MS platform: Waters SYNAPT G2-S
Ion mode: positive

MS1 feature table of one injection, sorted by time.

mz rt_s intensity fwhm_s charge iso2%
367.111 71 6.0e2 4 - -
335.125 71 5.8e2 20 - -
385.125 71 5.1e2 8 - -
381.152 71 5.1e2 6 - -
315.139 71 5.1e2 16 - -
178.098 71 4.8e2 22 - -
425.156 72 2.1e3 28 - -
253.119 72 2.1e3 17 - -
240.121 72 2.0e3 18 - -
325.089 72 1.8e3 24 - -
417.132 72 1.7e3 18 - -
325.150 72 1.5e3 14 - -
227.102 72 1.5e3 28 - -
149.071 72 1.5e3 11 - -
237.124 72 1.3e3 24 - -
180.087 72 1.1e3 29 - -
239.103 72 1.0e3 35 - -
275.126 72 9.2e2 14 - -
113.071 72 8.8e2 20 - -
357.081 72 7.9e2 9 - -
250.024 72 7.7e2 11 - -
260.185 72 7.5e2 29 - -
193.072 72 7.2e2 15 - -
295.112 72 6.5e2 14 - -
106.065 72 6.1e2 17 - -
245.126 72 5.7e2 14 - -
317.096 72 5.0e2 11 - -
301.107 72 4.9e2 16 - -
343.115 73 2.2e3 8 - -
355.099 73 2.1e3 17 - -
182.080 73 2.1e3 18 - -
327.140 73 1.8e3 9 - -
267.077 73 1.6e3 24 - -
265.079 73 1.5e3 16 - -
295.152 73 1.3e3 22 - -
429.187 73 1.2e3 8 - -
212.092 73 1.2e3 24 - -
341.062 73 1.1e3 16 - -
413.212 73 1.0e3 7 - -
387.092 73 1.0e3 8 - -
